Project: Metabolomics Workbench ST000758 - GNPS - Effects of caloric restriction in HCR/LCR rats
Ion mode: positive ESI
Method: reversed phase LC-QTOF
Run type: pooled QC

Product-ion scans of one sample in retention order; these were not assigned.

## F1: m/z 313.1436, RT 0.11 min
83.0848, 4; 91.0552, 100; 121.0297, 6; 149.0246, 75; 151.1171, 6; 205.0772, 15; 205.0881, 18; 234.8991, 6; 295.2310, 2

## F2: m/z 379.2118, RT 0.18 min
98.9697, 4; 101.0555, 2; 149.0137, 9; 154.9230, 6; 172.9317, 15; 190.9387, 2; 196.9315, 8; 198.9501, 3; 214.9415, 100; 232.9504, 23; 256.9503, 25; 256.9885, 9; 257.9559, 3; 258.9421, 25; 258.9944, 2; 260.9423, 2; 272.9832, 3; 274.9624, 8; 274.9979, 7; 276.9515, 12; 317.0132, 2; 318.9427, 5; 318.9812, 5; 318.9971, 3; 319.1347, 4; 337.0023, 2

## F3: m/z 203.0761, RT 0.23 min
61.9248, 3; 82.9933, 62; 101.0028, 100; 101.9457, 3; 101.9689, 5; 111.0000, 9; 119.0122, 25; 123.0734, 3; 125.0133, 4; 142.0565, 3; 142.9208, 3; 143.0095, 14; 143.0465, 47; 143.0777, 3; 146.0746, 3; 151.0602, 3; 155.0739, 3; 156.0904, 4; 157.0910, 4; 161.0193, 14; 161.0599, 29; 161.0884, 9; 161.9563, 12; 170.1024, 5; 179.0709, 6; 185.0364, 10; 185.0790, 3; 186.1007, 11

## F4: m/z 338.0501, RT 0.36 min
71.0408, 25; 88.0646, 57; 96.9212, 7; 105.0846, 7; 114.8927, 21; 174.8489, 4; 177.0439, 100; 179.0387, 90; 221.0098, 13; 229.8491, 27; 232.0460, 9; 232.0562, 10; 243.9877, 11; 280.0920, 15; 285.0442, 19; 293.1007, 12; 301.9453, 37; 329.1956, 8

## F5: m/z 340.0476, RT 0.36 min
88.0619, 34; 112.8950, 94; 114.8902, 51; 170.8565, 21; 176.0024, 18; 179.0381, 39; 179.0484, 9; 181.0346, 24; 208.0105, 29; 231.8595, 28; 279.1075, 23; 286.7740, 100; 305.2426, 8; 323.1000, 57; 340.0478, 8

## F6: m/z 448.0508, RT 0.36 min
112.8966, 100; 114.8931, 36; 186.8297, 8; 188.8239, 4; 244.7863, 26; 246.7894, 17; 257.9938, 3; 260.7646, 19; 262.7595, 32; 270.8218, 3; 286.7780, 4; 287.0379, 4; 288.7630, 8; 318.7180, 2; 320.7180, 34; 389.9702, 10; 392.6697, 5; 411.9801, 11

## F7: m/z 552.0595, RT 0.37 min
112.8972, 70; 114.8930, 62; 136.9406, 30; 191.9760, 16; 210.8666, 11; 218.9364, 18; 260.7682, 13; 262.7574, 13; 270.8153, 10; 284.7976, 10; 292.8745, 100; 294.8644, 30; 294.8815, 15; 295.8781, 14; 300.9537, 14; 306.7363, 10; 316.9182, 18; 320.7083, 14; 338.6789, 15; 372.0190, 11; 392.6535, 12; 442.7422, 21; 453.8029, 21; 453.8208, 13; 454.2082, 48; 469.9283, 17; 474.8403, 17; 530.8033, 9

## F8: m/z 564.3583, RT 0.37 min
112.8959, 55; 114.8905, 16; 136.9398, 100; 137.9426, 23; 202.9694, 17; 210.8703, 30; 218.9436, 70; 219.9468, 39; 268.8293, 29; 270.8268, 30; 285.9767, 30; 292.8747, 82; 294.8742, 44; 300.9461, 96; 301.9485, 72; 308.8512, 23; 310.8483, 35; 316.9189, 52; 317.9265, 29; 334.6907, 15; 383.9534, 22; 464.9498, 39; 465.9555, 56; 466.7854, 80; 481.9338, 30; 504.1859, 27; 547.3389, 63; 564.3580, 61

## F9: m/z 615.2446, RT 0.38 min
112.8965, 29; 114.8917, 28; 136.9410, 31; 138.9385, 17; 220.9466, 17; 234.9165, 19; 236.9166, 36; 268.8284, 12; 270.8262, 22; 276.8977, 16; 278.8942, 13; 287.1364, 16; 292.8765, 36; 294.8713, 28; 316.9206, 33; 318.9229, 36; 334.8883, 16; 336.8919, 11; 392.9060, 17; 416.8983, 34; 418.8851, 14; 434.8376, 24; 450.8122, 11; 514.8728, 20; 516.8714, 49; 532.8124, 19; 597.2393, 29; 615.2454, 100

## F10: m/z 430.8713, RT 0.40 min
136.9401, 83; 234.9179, 100; 332.8946, 76; 430.8713, 11

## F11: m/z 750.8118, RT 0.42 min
112.8947, 10; 136.9394, 18; 218.9452, 16; 234.9191, 13; 276.8992, 15; 292.8770, 100; 300.9490, 20; 308.8511, 18; 316.9190, 36; 332.8944, 17; 374.8738, 10; 390.8482, 17; 414.8989, 11; 456.8772, 12; 472.8624, 45; 480.7517, 13; 488.8257, 13; 488.8455, 8; 554.6830, 20; 554.7861, 9; 554.8604, 41; 570.8287, 64; 578.7478, 9; 594.8891, 12; 652.6725, 10; 652.7720, 9; 652.8304, 41; 750.8120, 89

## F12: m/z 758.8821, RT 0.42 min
136.9394, 27; 218.9426, 22; 234.9170, 21; 284.8042, 8; 284.9713, 7; 292.8742, 15; 300.9474, 36; 308.8488, 13; 316.9181, 59; 332.8927, 12; 382.7863, 7; 398.9223, 27; 414.8976, 11; 464.7863, 24; 464.9518, 15; 464.9679, 8; 480.7599, 7; 480.9226, 47; 488.8341, 10; 496.8984, 34; 562.7581, 21; 562.9337, 25; 578.9072, 74; 594.8648, 16; 602.7862, 7; 660.8986, 30; 660.9260, 16; 758.8803, 100

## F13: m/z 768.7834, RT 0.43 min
234.9153, 16; 292.8764, 22; 294.8712, 46; 294.9357, 8; 308.8499, 19; 310.8454, 33; 316.9221, 25; 334.8906, 22; 376.9258, 10; 392.8477, 13; 392.9121, 10; 414.9000, 11; 472.8637, 9; 474.8361, 11; 474.8581, 16; 488.8274, 11; 490.8268, 43; 572.8314, 39; 572.8846, 10; 588.7878, 16; 588.8105, 22; 588.8528, 9; 594.8788, 11; 604.7643, 8; 670.8008, 36; 670.8983, 14; 708.7700, 20; 768.7859, 100

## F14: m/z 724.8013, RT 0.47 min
114.8920, 2; 136.9393, 5; 176.8747, 6; 234.9203, 10; 332.8934, 8; 337.1766, 21; 338.2426, 17; 416.8846, 19; 425.1331, 100; 426.1360, 33; 427.1365, 31; 430.8846, 24; 444.9126, 19; 447.0601, 29; 463.0283, 15; 528.8571, 10; 566.8094, 5; 626.7953, 9; 626.8317, 40; 626.8970, 17; 626.9448, 23; 650.7465, 6; 662.7546, 6

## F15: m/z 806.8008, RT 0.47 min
162.9095, 13; 176.8738, 16; 283.0473, 9; 316.9182, 18; 332.8953, 37; 414.8936, 41; 419.2379, 10; 425.1248, 31; 425.1412, 31; 426.1374, 17; 427.1227, 17; 588.7051, 25; 610.8325, 62; 610.9145, 100; 626.8246, 89; 648.9997, 52; 708.8155, 81; 708.8418, 40; 708.8737, 27; 746.8438, 55

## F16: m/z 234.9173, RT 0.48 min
136.9410, 100; 234.9197, 11

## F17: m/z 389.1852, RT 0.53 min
79.0560, 2; 102.1262, 1; 105.0705, 36; 106.0733, 20; 107.0785, 4; 121.0664, 2; 122.0678, 2; 129.0518, 2; 130.0784, 2; 136.9388, 3; 147.0648, 3; 201.0459, 7; 207.0437, 1; 209.0856, 3; 255.1276, 1; 269.1127, 4; 283.1096, 2; 285.1041, 2; 287.0520, 6; 291.0755, 7; 291.1050, 2; 291.1315, 3; 329.0910, 2; 331.0402, 11; 331.0608, 2; 371.1099, 1; 372.3317, 1; 389.1877, 100

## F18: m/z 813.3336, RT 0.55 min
425.1359, 40; 426.1400, 55; 427.1372, 100

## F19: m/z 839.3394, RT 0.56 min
425.1364, 33; 453.1672, 100; 839.3402, 11

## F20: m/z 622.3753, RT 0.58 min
208.1310, 3; 219.1752, 75; 267.1235, 6; 337.1088, 7; 369.1672, 2; 387.1791, 23; 404.2128, 11; 415.2047, 5; 432.2375, 7; 453.1676, 7; 622.3715, 100

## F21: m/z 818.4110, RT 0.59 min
119.0864, 11; 135.0813, 3; 281.1379, 6; 387.1805, 24; 404.2074, 13; 415.2121, 100; 432.2382, 50; 818.4090, 21

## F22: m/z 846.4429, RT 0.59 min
119.0867, 11; 135.0811, 3; 281.1392, 7; 415.2112, 100; 432.2382, 41; 846.4407, 17

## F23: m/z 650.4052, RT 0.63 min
119.0866, 7; 135.0809, 4; 161.1374, 3; 203.1429, 2; 219.1749, 70; 235.1944, 2; 236.1618, 2; 281.1479, 2; 387.1773, 6; 415.2095, 48; 432.2369, 19; 432.2617, 2; 437.1922, 5; 650.4024, 100

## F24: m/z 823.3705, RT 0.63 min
409.1614, 18; 415.2118, 3; 437.1932, 100; 453.1655, 12; 823.3671, 26

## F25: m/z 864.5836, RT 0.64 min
119.0908, 11; 298.1354, 18; 415.2130, 100; 416.2159, 58; 417.2163, 19; 425.1431, 13; 432.2438, 48; 433.2144, 9; 433.2455, 35; 434.2411, 35; 437.1980, 94; 450.1819, 13; 450.2508, 4; 450.3122, 40; 453.1762, 58; 454.1685, 22

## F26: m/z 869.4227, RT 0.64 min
453.1685, 41; 454.1726, 61; 455.1701, 100

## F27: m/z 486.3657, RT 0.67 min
71.0646, 4; 89.0556, 5; 307.2546, 13; 405.3426, 6; 433.3564, 17; 451.3507, 9; 469.3213, 15; 469.3369, 9; 469.3570, 14; 486.3590, 100

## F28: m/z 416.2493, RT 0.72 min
91.0554, 2; 107.0864, 3; 119.0864, 100; 120.0895, 61; 133.0648, 3; 135.0807, 10; 136.0840, 6; 282.1417, 3

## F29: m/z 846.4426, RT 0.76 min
119.0864, 10; 135.0807, 3; 281.1390, 7; 415.2116, 100; 432.2383, 32; 846.4415, 12

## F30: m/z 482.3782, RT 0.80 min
89.0613, 4; 133.0855, 6; 177.1114, 4; 277.2182, 6; 279.2209, 6; 283.1732, 17; 287.1798, 5; 288.1532, 6; 291.2363, 4; 305.2403, 6; 313.2494, 4; 315.2331, 11; 317.2469, 5; 327.2360, 6; 335.2253, 5; 351.2501, 4; 383.3239, 4; 387.3265, 10; 393.3131, 6; 401.3446, 31; 411.3246, 36; 419.3463, 7; 421.2233, 6; 422.2216, 42; 429.3380, 73; 447.3471, 100; 465.1728, 4; 465.3584, 94

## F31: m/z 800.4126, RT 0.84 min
119.0855, 11; 135.0808, 3; 281.1373, 5; 313.1209, 14; 369.1812, 60; 386.2090, 29; 397.2032, 3; 415.2115, 100; 432.2379, 26; 800.4034, 14

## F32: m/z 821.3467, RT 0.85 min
407.1368, 13; 407.1815, 12; 437.1937, 19; 453.1664, 100; 821.3524, 18

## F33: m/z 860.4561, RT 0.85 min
119.0869, 8; 133.1005, 4; 295.1503, 4; 309.1193, 2; 415.2115, 20; 429.2268, 100; 432.2382, 4; 445.2445, 7; 446.2533, 70; 447.1887, 8; 453.1668, 4; 798.1660, 7; 860.4633, 21

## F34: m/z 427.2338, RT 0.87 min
59.0621, 28; 89.0613, 1; 119.0836, 5; 119.0891, 1; 133.0924, 2; 215.1924, 1; 263.0933, 1; 283.1717, 5; 284.1823, 1; 315.2258, 1; 363.3314, 1; 367.1954, 1; 409.3348, 2; 410.3106, 2; 410.3262, 5; 427.2349, 100

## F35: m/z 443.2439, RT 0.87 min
59.0617, 49; 69.0371, 5; 119.0844, 57; 120.0842, 3; 120.1004, 5; 125.0939, 3; 128.1119, 5; 130.9333, 14; 147.1166, 49; 230.2451, 7; 244.9934, 7; 256.9984, 7; 263.2387, 5; 322.9873, 46; 339.0258, 8; 341.2019, 8; 341.2631, 22; 353.3182, 8; 383.0782, 8; 383.1265, 11; 389.3448, 100; 390.3234, 11; 391.4619, 11; 407.3472, 34; 407.3608, 6; 425.1980, 9; 425.3700, 18; 426.3265, 15

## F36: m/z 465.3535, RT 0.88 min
59.0616, 3; 165.0318, 5; 166.0385, 3; 297.1198, 5; 298.1209, 4; 303.2278, 2; 353.1845, 4; 354.1898, 19; 387.3066, 3; 401.3406, 2; 405.1639, 8; 405.2028, 5; 405.2332, 3; 411.3268, 4; 429.3294, 9; 429.3513, 3; 430.3387, 3; 447.2084, 3; 447.3394, 17; 448.2083, 100; 457.5256, 3; 465.3512, 20

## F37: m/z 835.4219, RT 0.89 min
287.1461, 4; 420.2197, 2; 421.2206, 100; 437.1956, 22; 439.2298, 5; 453.1686, 3; 835.4262, 49

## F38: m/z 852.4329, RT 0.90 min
437.1924, 100; 438.1969, 94; 453.1677, 5; 454.1682, 5

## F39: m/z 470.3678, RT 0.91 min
74.0981, 2; 88.1152, 1; 89.0612, 6; 102.1268, 3; 102.1383, 1; 119.0847, 1; 127.1591, 4; 133.0879, 8; 177.1123, 6; 184.0741, 2; 185.0747, 2; 215.2072, 2; 239.1515, 1; 259.2281, 1; 279.2326, 1; 327.2021, 23; 333.1351, 3; 389.3397, 11; 393.3246, 2; 397.1090, 3; 399.3254, 6; 417.3454, 12; 429.1250, 2; 435.3433, 9; 435.3584, 4; 453.1774, 6; 453.3475, 45; 470.3642, 100

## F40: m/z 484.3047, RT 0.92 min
88.1129, 32; 100.1140, 6; 121.1031, 3; 149.1345, 2; 187.1458, 4; 235.1556, 2; 251.1248, 2; 259.2462, 2; 277.2158, 3; 279.2180, 2; 279.2299, 2; 283.1786, 5; 297.2614, 2; 299.2735, 2; 317.2470, 3; 319.2637, 4; 329.2439, 5; 389.3436, 14; 395.3249, 2; 403.3597, 40; 413.3420, 29; 431.3511, 67; 449.3098, 2; 449.3600, 55; 467.3687, 46; 467.3890, 10; 467.4666, 2; 484.3069, 100

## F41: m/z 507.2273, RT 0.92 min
319.2159, 4; 331.1212, 4; 339.2466, 12; 373.2220, 14; 377.0792, 6; 377.0946, 6; 387.1853, 21; 395.1006, 40; 421.2209, 9; 433.1589, 2; 439.2252, 2; 451.1664, 100; 451.1965, 7; 472.3634, 10; 507.2268, 16

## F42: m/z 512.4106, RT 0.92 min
125.1324, 5; 133.0838, 12; 177.1051, 8; 283.1715, 10; 283.1902, 30; 327.1998, 28; 333.1317, 12; 379.1114, 6; 389.1970, 12; 396.1034, 3; 397.1087, 19; 431.3499, 6; 452.1594, 9; 453.1568, 6; 453.1726, 45; 477.3647, 29; 477.3951, 6; 495.2053, 18; 495.2256, 59; 495.3683, 10; 495.3890, 30; 512.4124, 100

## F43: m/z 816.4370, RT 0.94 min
119.0853, 15; 133.0652, 9; 135.0803, 3; 161.1313, 3; 251.1272, 47; 261.1115, 7; 263.1250, 5; 281.1403, 9; 295.1129, 2; 385.1988, 34; 397.2043, 3; 402.2290, 30; 414.2185, 2; 415.2110, 100; 432.2379, 34; 439.2459, 19; 457.2629, 13; 474.2832, 30; 616.1741, 11; 617.1682, 4; 816.4297, 29

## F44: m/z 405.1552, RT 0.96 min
105.0684, 2; 119.0855, 2; 122.0707, 3; 133.0646, 6; 134.0699, 7; 157.1002, 3; 175.0153, 18; 187.1144, 2; 198.9698, 3; 227.0449, 5; 240.9827, 3; 253.1315, 3; 253.1438, 3; 268.1197, 3; 293.0317, 20; 345.2282, 3; 349.0968, 92; 388.1848, 26; 388.2233, 2; 405.1608, 100

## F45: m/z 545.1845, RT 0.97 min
88.1136, 9; 89.1151, 7; 184.0677, 4; 425.1383, 6; 485.1000, 3; 489.1186, 93; 545.1825, 100

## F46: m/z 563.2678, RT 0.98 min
59.0621, 12; 59.0709, 5; 88.1215, 1; 503.1166, 1; 503.1419, 4; 503.2241, 4; 503.3018, 9; 521.3167, 4; 563.2682, 100

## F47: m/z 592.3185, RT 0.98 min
88.0776, 5; 88.1126, 33; 194.0956, 4; 294.2543, 2; 365.1249, 5; 495.3998, 6; 512.4064, 20; 512.4302, 8; 592.3107, 100

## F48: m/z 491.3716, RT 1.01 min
59.0635, 13; 104.1056, 4; 184.0728, 5; 262.1099, 5; 311.1882, 7; 322.1635, 4; 323.2740, 7; 325.2615, 4; 368.9974, 4; 370.9996, 4; 371.2063, 2; 371.2225, 5; 386.9969, 7; 387.0085, 7; 387.2677, 4; 389.2270, 3; 405.2698, 8; 431.2261, 7; 431.2517, 8; 432.2304, 13; 455.3508, 7; 455.3725, 2; 473.3562, 4; 473.3761, 6; 474.3201, 4; 474.3724, 2; 489.6669, 10; 491.3719, 100

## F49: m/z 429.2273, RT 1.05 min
59.0621, 12; 85.0316, 3; 119.0830, 10; 119.0902, 8; 133.1014, 13; 267.1831, 12; 368.9881, 4; 369.0063, 15; 369.1907, 5; 383.3132, 11; 383.3328, 35; 429.2328, 100

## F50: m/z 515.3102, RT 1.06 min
59.0637, 17; 100.1112, 3; 101.1192, 1; 414.1908, 2; 416.2136, 4; 515.3114, 100

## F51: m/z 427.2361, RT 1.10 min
59.0627, 16; 59.0717, 4; 88.1133, 2; 119.0860, 4; 119.0931, 1; 133.0618, 2; 133.0701, 2; 263.0284, 2; 362.3421, 3; 381.1635, 3; 385.1695, 4; 395.1875, 2; 427.2348, 100
